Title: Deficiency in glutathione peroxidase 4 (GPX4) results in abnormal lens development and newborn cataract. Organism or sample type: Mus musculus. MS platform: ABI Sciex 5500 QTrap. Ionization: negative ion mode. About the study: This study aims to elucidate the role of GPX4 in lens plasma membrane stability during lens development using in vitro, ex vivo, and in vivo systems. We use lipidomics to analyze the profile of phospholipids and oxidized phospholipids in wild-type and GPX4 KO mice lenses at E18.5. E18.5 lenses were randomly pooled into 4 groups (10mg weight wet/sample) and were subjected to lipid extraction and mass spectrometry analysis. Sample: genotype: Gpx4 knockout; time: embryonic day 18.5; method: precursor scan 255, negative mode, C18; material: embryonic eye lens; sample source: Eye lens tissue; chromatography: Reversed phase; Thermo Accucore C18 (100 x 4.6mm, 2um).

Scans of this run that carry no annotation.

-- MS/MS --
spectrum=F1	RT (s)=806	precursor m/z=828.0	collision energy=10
#mass/charge|int
828.1|12
808.0|13
787.9|14
768.4|36
768.0|12
767.4|14
643.9|9
624.0|11
602.0|15
517.0|11
504.3|9
480.2|10
366.3|26
305.2|100

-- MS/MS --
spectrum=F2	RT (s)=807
#mass/charge|int
805.0|49
795.0|1
778.9|100
769.7|3
751.0|2
744.9|15
718.7|38
701.3|3
690.3|2
359.2|2

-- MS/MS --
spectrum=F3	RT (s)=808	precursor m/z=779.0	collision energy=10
#mass/charge|int
738.9|4
719.4|52
718.4|29
598.9|8
595.8|4
553.0|4
481.3|20
480.2|39
446.9|3
417.0|5
333.2|5
256.2|30
255.5|16
255.2|100

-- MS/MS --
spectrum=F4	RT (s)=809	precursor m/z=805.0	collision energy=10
#mass/charge|int
745.4|69
744.5|12
744.4|22
507.2|18
506.4|8
506.2|14
488.5|8
481.3|10
480.2|52
282.2|39
281.6|8
281.2|100
256.2|15
255.2|68

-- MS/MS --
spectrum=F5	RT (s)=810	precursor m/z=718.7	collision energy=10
#mass/charge|int
718.7|6
718.4|5
502.9|2
480.4|10
480.1|8
255.5|18
255.2|100
227.3|4

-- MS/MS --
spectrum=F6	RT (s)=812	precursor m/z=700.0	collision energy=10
#mass/charge|int
700.0|22
679.9|11
659.9|8
639.9|5
599.9|6
515.9|5
468.9|7
462.2|22
436.2|100
418.2|21
281.5|6
281.2|71
255.2|21
253.2|5

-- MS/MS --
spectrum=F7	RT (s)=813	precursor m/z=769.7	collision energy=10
#mass/charge|int
769.9|48
749.9|35
719.4|74
709.9|31
689.9|20
526.0|19
481.2|48
480.2|31
309.0|32
306.3|67
305.2|100
304.1|38
256.3|46
255.2|51

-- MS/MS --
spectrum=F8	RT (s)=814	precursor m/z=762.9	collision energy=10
#mass/charge|int
762.9|64
742.9|31
716.5|90
702.4|100
558.9|27
554.9|25
539.0|42
492.3|82
466.2|50
464.2|76
406.2|41
381.0|28
255.2|32
227.2|31

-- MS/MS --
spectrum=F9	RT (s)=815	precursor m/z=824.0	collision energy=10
#mass/charge|int
823.8|19
763.9|9
718.4|100
637.8|11
580.0|10
559.9|9
487.9|6
480.2|33
462.2|10
455.0|6
392.1|9
370.1|8
360.0|8
255.2|60

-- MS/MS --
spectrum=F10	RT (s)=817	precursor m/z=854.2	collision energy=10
#mass/charge|int
853.9|4
794.4|46
508.2|18
483.9|2
480.4|2
469.0|2
391.1|4
356.9|3
333.3|6
331.3|27
305.2|22
303.2|100
283.2|12
259.2|2

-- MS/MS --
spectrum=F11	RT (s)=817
#mass/charge|int
805.0|41
795.0|1
778.9|100
768.1|3
744.5|11
718.7|25
701.0|4
340.1|1

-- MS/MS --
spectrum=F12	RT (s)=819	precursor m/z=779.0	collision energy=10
#mass/charge|int
758.8|9
719.4|26
718.4|62
639.0|5
632.8|3
608.9|3
555.0|4
514.9|4
481.2|21
480.2|53
462.2|6
256.2|16
255.6|11
255.2|100

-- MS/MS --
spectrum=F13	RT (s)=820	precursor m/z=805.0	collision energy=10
#mass/charge|int
745.4|93
744.4|70
508.4|5
507.2|57
506.2|23
488.2|41
481.3|5
480.9|5
480.2|61
464.9|16
451.0|8
281.2|80
256.3|23
255.3|100

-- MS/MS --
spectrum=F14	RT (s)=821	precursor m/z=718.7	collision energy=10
#mass/charge|int
718.9|7
718.4|16
678.9|5
480.2|24
440.9|2
431.1|3
417.0|5
390.9|3
255.6|7
255.3|100

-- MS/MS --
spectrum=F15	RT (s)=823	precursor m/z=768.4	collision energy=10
#mass/charge|int
768.4|19
747.9|14
718.4|100
605.0|15
480.2|35
464.1|28
436.2|11
396.9|12
307.1|15
305.5|23
305.2|57
303.3|25
255.6|18
255.2|80

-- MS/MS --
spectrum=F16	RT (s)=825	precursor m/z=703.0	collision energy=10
#mass/charge|int
702.9|100
682.9|55
662.9|57
642.9|61
622.9|51
602.9|29
578.9|32
518.9|46
498.9|43
479.0|63
477.0|52
459.0|30
418.9|31
399.0|30

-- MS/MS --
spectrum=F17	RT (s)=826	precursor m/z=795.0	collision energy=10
#mass/charge|int
794.9|100
774.9|41
754.9|77
745.4|60
734.9|47
714.9|42
611.0|40
543.0|42
482.0|43
471.1|51
452.9|42
446.9|81
359.0|42
332.2|45

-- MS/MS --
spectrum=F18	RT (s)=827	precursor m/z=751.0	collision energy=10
#mass/charge|int
750.9|100
730.9|79
690.9|86
650.9|67
630.9|61
610.9|57
546.9|83
526.9|64
487.0|69
479.0|65
446.9|96
403.0|57
331.3|76
298.9|50

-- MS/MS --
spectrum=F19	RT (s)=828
#mass/charge|int
825.3|1
805.1|61
794.8|2
778.9|100
768.9|2
750.8|2
745.0|14
718.8|57
701.3|5
675.3|2
358.8|2

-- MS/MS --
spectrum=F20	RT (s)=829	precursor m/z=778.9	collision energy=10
#mass/charge|int
758.8|4
719.4|32
718.9|3
718.4|100
534.9|6
525.0|5
481.2|6
480.2|53
466.9|7
462.2|10
391.0|5
256.2|3
255.7|5
255.2|92

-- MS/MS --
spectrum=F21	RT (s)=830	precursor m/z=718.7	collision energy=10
#mass/charge|int
718.4|10
699.0|16
678.8|5
658.9|6
638.8|3
619.0|6
574.9|2
480.3|10
479.0|2
409.0|4
402.9|7
399.0|3
303.0|5
255.2|100

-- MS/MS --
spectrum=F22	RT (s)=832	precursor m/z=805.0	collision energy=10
#mass/charge|int
784.9|8
745.4|69
744.4|47
601.0|9
507.2|20
506.3|38
488.2|15
480.2|58
283.3|8
282.3|16
281.2|100
256.2|9
256.2|7
255.2|76

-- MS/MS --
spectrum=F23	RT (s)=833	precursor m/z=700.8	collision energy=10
#mass/charge|int
701.0|19
620.9|44
600.9|32
560.8|25
513.0|20
465.0|10
450.9|14
436.1|100
418.2|42
416.9|10
388.9|41
375.2|10
281.2|32
255.3|22

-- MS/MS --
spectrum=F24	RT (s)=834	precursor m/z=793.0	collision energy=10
#mass/charge|int
792.8|75
772.9|100
752.8|56
732.9|48
712.9|34
652.9|37
628.9|40
588.9|75
568.9|94
548.9|69
528.9|43
508.9|48
485.0|40
441.0|41

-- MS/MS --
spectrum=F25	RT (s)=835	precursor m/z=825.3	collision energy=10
#mass/charge|int
719.4|100
716.9|14
664.8|16
661.0|22
640.8|25
560.9|12
481.3|36
452.9|12
447.1|17
413.0|14
341.0|15
325.0|16
256.2|24
255.2|42

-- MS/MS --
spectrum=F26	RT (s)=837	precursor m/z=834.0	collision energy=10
#mass/charge|int
774.4|89
773.4|46
625.9|43
529.9|47
517.2|38
509.3|39
508.3|39
492.9|33
310.3|78
309.6|46
309.2|100
283.3|32
282.3|58
281.2|97

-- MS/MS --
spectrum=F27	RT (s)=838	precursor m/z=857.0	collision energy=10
#mass/charge|int
797.4|18
796.5|100
795.5|4
716.9|4
612.9|3
505.0|3
482.9|3
333.7|6
333.3|18
307.3|7
306.3|4
305.2|32
304.4|3
283.4|3

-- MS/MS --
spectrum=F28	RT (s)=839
#mass/charge|int
851.1|1
832.2|2
825.8|2
804.9|51
794.8|2
778.9|100
769.4|2
764.1|2
751.0|2
744.5|20
718.4|32
700.9|3
359.0|3
338.4|2

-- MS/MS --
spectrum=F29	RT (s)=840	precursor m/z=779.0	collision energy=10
#mass/charge|int
778.9|5
719.4|43
718.4|35
595.0|3
534.9|8
516.9|7
481.3|7
480.2|38
463.3|3
407.0|3
341.0|4
333.0|3
256.2|4
255.2|100

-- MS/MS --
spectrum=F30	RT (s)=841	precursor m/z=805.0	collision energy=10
#mass/charge|int
745.4|90
744.4|100
581.0|13
572.8|11
507.2|13
481.2|11
480.2|43
462.9|12
389.1|19
283.2|9
282.5|9
282.2|11
281.2|70
255.2|78

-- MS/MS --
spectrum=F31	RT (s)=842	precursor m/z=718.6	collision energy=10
#mass/charge|int
718.3|24
698.8|4
658.9|3
572.8|2
538.9|3
480.2|25
465.0|1
462.1|6
443.0|2
436.9|1
369.1|3
255.6|34
255.2|100
224.1|4

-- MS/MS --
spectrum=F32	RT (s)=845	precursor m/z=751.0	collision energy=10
#mass/charge|int
750.8|52
710.9|52
564.9|38
522.8|46
518.9|34
511.0|46
506.9|30
487.0|100
438.8|34
434.9|41
374.9|39
355.1|46
333.0|46
303.3|34

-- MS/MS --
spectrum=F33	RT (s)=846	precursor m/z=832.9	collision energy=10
#mass/charge|int
773.4|12
772.4|67
543.0|9
524.9|8
522.9|4
508.2|40
490.3|5
488.4|4
429.9|3
309.7|9
309.3|100
299.1|3
283.2|30
281.2|59

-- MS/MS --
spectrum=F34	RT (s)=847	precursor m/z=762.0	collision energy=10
#mass/charge|int
761.9|90
742.0|30
715.5|97
702.5|43
661.9|17
547.0|30
538.0|13
492.2|27
464.2|33
457.9|47
439.9|40
426.0|27
405.2|100
381.2|60

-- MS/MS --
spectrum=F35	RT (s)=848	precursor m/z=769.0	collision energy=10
#mass/charge|int
768.9|88
748.9|83
728.9|83
708.9|100
568.9|69
565.0|61
524.8|61
504.9|52
485.0|63
438.9|50
371.0|52
331.0|61
309.0|75
255.4|53

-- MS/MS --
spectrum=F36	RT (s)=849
#mass/charge|int
831.7|3
805.0|48
791.2|6
778.9|100
769.5|2
751.0|3
745.1|19
730.6|2
718.7|30
700.9|2
690.7|3
439.1|2
418.9|2
359.0|2

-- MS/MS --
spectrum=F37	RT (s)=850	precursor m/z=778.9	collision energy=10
#mass/charge|int
719.3|4
718.4|43
632.9|3
567.5|5
535.2|4
484.8|3
481.1|3
480.3|28
476.9|4
462.2|4
321.0|6
256.5|4
255.7|8
255.2|100

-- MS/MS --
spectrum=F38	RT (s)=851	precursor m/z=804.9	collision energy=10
#mass/charge|int
804.8|6
745.6|6
745.1|1
744.4|100
664.8|2
506.6|3
506.2|32
495.0|6
480.2|24
462.1|9
402.9|3
281.6|2
281.2|51
255.3|73

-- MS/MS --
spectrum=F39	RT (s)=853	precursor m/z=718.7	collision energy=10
#mass/charge|int
718.5|8
718.3|56
550.9|17
465.0|11
255.3|100

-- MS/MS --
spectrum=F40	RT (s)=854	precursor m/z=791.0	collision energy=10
#mass/charge|int
790.9|26
731.5|29
730.4|69
710.9|17
586.9|15
506.9|15
493.3|27
492.3|100
482.9|14
474.3|34
466.2|15
460.9|17
403.3|24
255.2|47

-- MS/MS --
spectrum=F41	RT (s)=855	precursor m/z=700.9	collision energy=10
#mass/charge|int
700.9|100
640.9|27
620.9|27
600.9|18
536.9|26
516.9|29
496.9|20
494.9|21
476.9|25
453.0|24
436.2|38
319.0|21
281.2|69
255.2|26

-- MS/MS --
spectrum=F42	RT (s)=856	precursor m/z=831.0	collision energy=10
#mass/charge|int
830.9|5
771.4|40
770.4|100
769.5|6
710.9|31
706.9|5
557.0|8
511.0|7
507.2|9
506.2|10
497.0|5
482.9|5
307.2|8
281.3|44

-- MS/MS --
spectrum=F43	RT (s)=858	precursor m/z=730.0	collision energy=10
#mass/charge|int
729.9|100
669.9|31
610.1|31
604.0|38
523.9|26
492.3|46
474.9|54
461.9|26
458.0|23
447.9|41
404.9|31
380.0|23
342.9|26
281.3|28

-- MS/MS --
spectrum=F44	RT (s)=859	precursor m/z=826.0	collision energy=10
#mass/charge|int
825.9|100
805.9|65
725.9|44
719.4|63
685.9|44
641.8|67
621.9|44
617.1|41
563.9|43
525.8|43
480.3|75
460.0|86
303.4|43
255.2|54

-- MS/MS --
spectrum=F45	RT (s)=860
#mass/charge|int
832.9|7
805.1|73
790.9|8
778.8|100
764.5|6
750.8|2
745.3|20
731.2|3
718.9|24
702.5|5
690.8|3
404.9|1
358.2|4
302.8|3

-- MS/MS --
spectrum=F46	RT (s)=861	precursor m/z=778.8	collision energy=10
#mass/charge|int
778.9|2
758.9|2
718.9|2
718.4|74
514.9|6
494.9|2
480.7|1
480.2|30
462.2|8
400.9|2
383.9|1
283.4|5
255.7|2
255.2|100

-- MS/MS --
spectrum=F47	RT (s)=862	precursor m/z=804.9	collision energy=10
#mass/charge|int
804.8|4
745.4|23
744.4|100
541.0|3
506.2|49
498.9|5
480.2|29
309.3|4
282.2|3
281.5|6
281.3|46
255.8|4
255.6|2
255.2|75

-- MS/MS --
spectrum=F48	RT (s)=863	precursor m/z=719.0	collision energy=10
#mass/charge|int
718.9|100
698.9|49
678.9|35
658.9|41
638.8|31
618.9|43
599.0|30
558.9|31
554.9|47
514.9|33
474.9|30
435.0|35
256.2|47
255.2|97

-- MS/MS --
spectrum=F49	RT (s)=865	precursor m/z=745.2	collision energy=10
#mass/charge|int
745.4|75
744.9|100
725.0|24
704.9|32
684.8|36
680.9|25
604.9|41
481.2|28
470.9|23
349.0|30
345.1|23
282.2|30
281.2|39
255.3|24

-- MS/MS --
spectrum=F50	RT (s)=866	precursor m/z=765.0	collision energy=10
#mass/charge|int
764.9|100
744.9|49
705.4|28
704.4|30
664.9|43
600.9|30
584.9|28
580.9|30
520.9|40
500.9|41
467.2|29
466.3|56
435.0|36
357.0|34

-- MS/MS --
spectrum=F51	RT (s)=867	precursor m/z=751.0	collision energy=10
#mass/charge|int
750.9|100
690.9|84
670.9|55
650.9|44
630.9|52
610.9|52
607.0|55
567.0|91
526.9|47
506.9|51
501.0|60
484.9|44
446.9|61
361.0|45

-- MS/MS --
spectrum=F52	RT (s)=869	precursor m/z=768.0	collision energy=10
#mass/charge|int
768.0|100
727.9|34
708.0|65
647.9|41
583.9|61
563.9|52
543.9|34
482.0|49
480.2|26
472.0|27
428.0|35
307.2|54
305.3|41
255.2|30

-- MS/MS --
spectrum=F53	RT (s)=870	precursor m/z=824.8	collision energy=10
#mass/charge|int
824.8|52
804.9|38
772.5|19
764.9|20
724.9|32
718.4|100
704.9|20
660.9|25
620.9|25
579.0|26
518.8|18
493.1|18
480.3|45
255.2|82

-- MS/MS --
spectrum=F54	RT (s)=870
#mass/charge|int
832.9|4
805.7|74
791.0|19
778.9|100
763.2|8
745.4|25
730.2|2
718.2|34
702.3|7
690.1|2
418.0|2
386.2|4
358.9|6
354.8|2

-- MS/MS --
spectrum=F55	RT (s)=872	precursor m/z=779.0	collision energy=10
#mass/charge|int
738.9|3
719.4|44
718.9|9
718.4|30
598.8|4
585.2|4
551.0|4
515.0|5
494.0|4
481.2|12
480.2|23
345.0|4
256.2|28
255.2|100

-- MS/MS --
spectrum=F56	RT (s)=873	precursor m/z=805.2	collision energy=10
#mass/charge|int
745.4|100
744.5|7
704.8|5
624.8|8
507.3|14
481.2|23
480.3|10
436.9|5
409.0|5
282.3|17
281.2|33
256.9|4
256.3|17
255.2|22

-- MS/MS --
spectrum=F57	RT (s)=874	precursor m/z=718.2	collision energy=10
#mass/charge|int
718.4|31
717.9|12
657.9|7
633.9|8
577.9|8
574.0|8
553.9|7
509.9|6
485.9|9
480.2|31
364.0|5
344.0|6
255.6|5
255.2|100

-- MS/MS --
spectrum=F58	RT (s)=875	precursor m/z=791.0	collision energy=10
#mass/charge|int
731.4|19
731.0|7
730.5|29
566.9|8
522.9|7
503.8|6
493.3|16
492.3|100
474.3|17
466.3|10
403.2|12
389.0|10
351.0|7
255.2|33

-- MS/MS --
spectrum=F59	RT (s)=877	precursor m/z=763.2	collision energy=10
#mass/charge|int
762.9|100
744.8|39
742.9|37
723.0|69
717.4|55
703.5|47
682.9|44
662.9|45
642.9|52
598.9|40
558.9|39
534.9|42
499.0|40
311.1|42

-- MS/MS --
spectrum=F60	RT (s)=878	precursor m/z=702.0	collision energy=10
#mass/charge|int
701.9|100
681.9|33
661.9|40
641.9|41
621.9|43
601.9|34
581.9|28
541.9|25
478.0|23
464.2|28
436.0|25
417.9|23
328.0|33
255.3|27

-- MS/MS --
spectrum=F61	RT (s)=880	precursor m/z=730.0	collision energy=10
#mass/charge|int
730.4|46
729.9|100
709.9|60
649.9|22
609.9|37
605.8|25
537.9|19
525.9|38
505.9|24
492.3|64
486.0|50
465.9|30
354.0|20
255.2|52

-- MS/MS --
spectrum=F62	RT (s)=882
#mass/charge|int
831.3|4
805.7|94
791.1|15
778.7|100
764.2|6
750.5|2
745.5|36
730.9|10
718.2|42
702.8|7
674.1|2
443.0|4
355.1|3
339.3|2

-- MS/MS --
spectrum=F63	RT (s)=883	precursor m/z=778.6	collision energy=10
#mass/charge|int
718.8|1
718.4|86
679.0|7
594.8|4
550.8|1
509.1|5
480.7|1
480.2|45
462.2|9
420.9|2
331.3|10
255.6|3
255.2|100

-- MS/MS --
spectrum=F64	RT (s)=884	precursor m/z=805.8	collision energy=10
#mass/charge|int
746.5|20
745.9|3
745.4|78
507.2|28
506.3|16
481.4|9
481.2|4
480.2|9
282.7|4
282.3|14
281.3|100
256.2|99
255.3|97

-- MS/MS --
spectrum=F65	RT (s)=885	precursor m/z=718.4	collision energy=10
#mass/charge|int
718.4|33
699.8|5
698.0|5
618.9|5
554.9|4
553.0|5
514.9|10
480.2|22
477.9|5
462.0|13
451.0|7
367.1|15
305.1|6
255.2|100

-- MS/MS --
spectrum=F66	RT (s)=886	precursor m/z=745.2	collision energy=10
#mass/charge|int
745.4|52
744.9|100
724.9|100
684.9|80
541.0|50
521.0|98
461.0|54
435.0|44
401.0|48
396.9|46
323.1|60
282.2|56
281.2|54
256.2|56

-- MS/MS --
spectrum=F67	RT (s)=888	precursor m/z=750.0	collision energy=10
#mass/charge|int
749.9|100
729.9|38
709.9|35
690.4|42
669.8|28
649.9|35
629.9|25
589.9|28
544.0|24
464.3|31
444.0|25
331.2|26
303.3|25
255.2|28

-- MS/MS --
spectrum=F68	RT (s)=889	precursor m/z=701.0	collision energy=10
#mass/charge|int
700.9|100
680.9|29
660.9|30
620.9|29
600.9|40
580.8|22
536.9|20
516.9|47
496.9|19
493.0|22
477.0|23
461.0|21
456.9|22
382.9|21

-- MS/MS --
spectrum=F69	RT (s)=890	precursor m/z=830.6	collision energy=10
#mass/charge|int
830.9|4
770.9|4
770.4|100
670.8|4
586.9|2
556.8|2
534.9|1
508.3|1
507.0|5
506.2|22
444.9|2
309.3|4
307.3|22
281.2|31

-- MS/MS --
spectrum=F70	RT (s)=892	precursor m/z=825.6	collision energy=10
#mass/charge|int
825.9|15
825.3|12
719.4|100
621.9|48
619.9|36
576.9|39
570.9|12
539.0|12
487.9|18
481.3|30
405.0|12
403.1|48

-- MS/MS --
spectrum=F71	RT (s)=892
#mass/charge|int
832.9|3
805.7|95
791.0|20
778.8|100
764.9|11
745.7|35
730.6|8
718.8|30
703.3|5
568.8|3
405.2|9
390.2|4
358.7|7
314.7|3

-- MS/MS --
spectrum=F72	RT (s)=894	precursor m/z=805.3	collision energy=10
#mass/charge|int
805.1|10
745.4|100
685.0|8
507.2|17
506.3|37
481.2|8
480.3|15
472.9|5
462.4|9
433.1|7
281.5|10
281.3|31
256.2|40
255.3|50

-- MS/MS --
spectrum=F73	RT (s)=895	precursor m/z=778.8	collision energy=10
#mass/charge|int
778.8|6
739.0|9
719.4|6
718.8|13
718.4|71
678.9|6
615.0|6
544.9|7
480.2|55
462.2|5
398.9|9
319.1|7
255.7|7
255.2|100

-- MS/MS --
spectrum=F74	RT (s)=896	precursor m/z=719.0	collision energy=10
#mass/charge|int
719.0|55
698.9|100
592.8|53
575.0|24
554.8|43
538.8|35
514.9|29
491.0|25
472.9|20
455.0|35
448.9|24
410.9|24
256.4|18
255.2|31

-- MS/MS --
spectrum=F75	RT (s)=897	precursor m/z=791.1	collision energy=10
#mass/charge|int
790.9|14
731.5|100
730.8|19
730.5|22
626.9|11
606.9|13
586.9|10
522.9|10
493.3|48
492.3|75
475.2|11
474.3|10
403.2|26
255.2|40

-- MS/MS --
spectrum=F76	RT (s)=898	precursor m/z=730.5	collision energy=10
#mass/charge|int
730.9|24
730.4|47
690.9|18
650.9|11
585.1|12
499.0|11
492.3|100
474.2|14
405.0|11
403.2|47
398.9|10
343.0|10
281.2|13
255.2|57

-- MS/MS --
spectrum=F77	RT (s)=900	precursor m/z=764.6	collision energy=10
#mass/charge|int
764.8|16
718.4|6
704.4|60
584.9|7
581.0|6
540.9|9
494.3|7
466.3|100
420.9|7
377.2|11
307.0|7
255.6|13
255.2|30
227.3|12

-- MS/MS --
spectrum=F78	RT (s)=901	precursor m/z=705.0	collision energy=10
#mass/charge|int
704.9|100
644.9|26
624.9|23
604.9|32
585.2|47
585.0|30
540.9|43
520.9|34
511.1|32
501.0|22
479.0|22
460.9|25
456.8|27
404.9|21

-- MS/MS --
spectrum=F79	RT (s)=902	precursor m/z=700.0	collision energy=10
#mass/charge|int
699.9|60
679.9|44
659.9|20
639.9|47
619.9|23
599.8|23
579.9|34
456.0|21
436.2|29
431.1|29
393.1|26
378.1|25
305.0|19
281.2|100

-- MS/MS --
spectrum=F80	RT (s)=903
#mass/charge|int
833.2|9
806.3|100
791.0|21
778.8|93
764.9|6
745.0|19
731.0|4
718.7|29
702.4|10
487.3|2
400.9|5
379.0|3
359.1|8
315.4|5

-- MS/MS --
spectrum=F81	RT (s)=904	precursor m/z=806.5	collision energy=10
#mass/charge|int
747.0|10
746.4|100
583.0|4
580.8|2
508.3|38
494.9|2
482.2|3
480.2|8
359.0|1
344.9|3
311.3|2
283.3|24
256.7|2
255.2|46

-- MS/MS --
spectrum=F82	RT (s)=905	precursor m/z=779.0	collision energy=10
#mass/charge|int
779.0|59
719.3|43
718.4|41
658.9|14
613.1|24
534.8|14
531.2|13
510.9|19
508.9|13
480.2|59
470.9|13
431.0|33
256.3|21
255.2|100

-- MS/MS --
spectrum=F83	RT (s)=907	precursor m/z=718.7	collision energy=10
#mass/charge|int
718.9|22
718.4|18
678.9|12
619.0|13
599.0|12
554.9|10
498.9|12
488.9|14
480.2|31
430.8|11
369.1|14
367.0|15
313.0|10
255.2|100

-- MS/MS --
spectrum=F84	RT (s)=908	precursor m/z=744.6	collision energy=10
#mass/charge|int
744.9|38
744.4|47
724.9|20
624.9|38
599.1|24
579.0|18
511.0|18
506.2|35
490.9|30
480.2|57
388.9|22
349.0|20
281.2|80
255.3|100

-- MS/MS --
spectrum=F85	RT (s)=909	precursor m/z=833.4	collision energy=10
#mass/charge|int
773.4|100
772.7|3
772.4|3
609.0|3
509.3|17
508.3|19
311.2|6
310.3|25
309.3|44
299.1|3
284.2|9
283.2|6
282.2|18
281.3|18

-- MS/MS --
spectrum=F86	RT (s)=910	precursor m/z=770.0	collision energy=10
#mass/charge|int
769.8|40
750.0|47
730.0|70
689.9|37
586.0|100
583.9|40
581.8|80
565.9|27
555.9|33
482.0|30
438.0|50
418.9|80
342.0|20
307.4|40

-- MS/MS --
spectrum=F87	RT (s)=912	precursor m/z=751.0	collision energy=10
#mass/charge|int
750.9|100
730.9|55
711.0|91
670.9|42
650.8|59
610.9|57
590.9|72
546.8|42
524.9|56
505.0|51
486.9|60
430.9|40
383.0|59
353.0|47

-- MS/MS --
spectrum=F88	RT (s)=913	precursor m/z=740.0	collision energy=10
#mass/charge|int
739.9|100
719.9|31
699.9|26
679.9|34
639.9|20
619.9|23
573.9|23
556.0|20
523.9|15
496.0|21
456.0|16
452.1|14
448.0|18
411.9|14

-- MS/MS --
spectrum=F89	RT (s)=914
#mass/charge|int
805.9|100
791.2|17
778.9|85
764.5|15
746.2|25
730.7|11
718.7|40
701.3|10
508.3|5
438.2|8
379.1|7
359.0|6
339.4|8
321.2|7

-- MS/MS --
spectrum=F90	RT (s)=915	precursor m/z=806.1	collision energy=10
#mass/charge|int
805.9|6
765.9|9
746.4|100
745.9|4
745.4|7
542.0|5
508.3|36
500.9|4
490.3|8
480.2|11
441.0|6
311.3|4
283.2|13
255.3|52

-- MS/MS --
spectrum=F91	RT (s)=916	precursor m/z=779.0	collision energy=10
#mass/charge|int
778.8|34
738.9|25
719.5|63
718.4|48
698.8|49
562.9|25
535.0|29
519.0|21
514.9|23
480.2|52
444.9|27
256.2|32
255.7|19
255.2|100
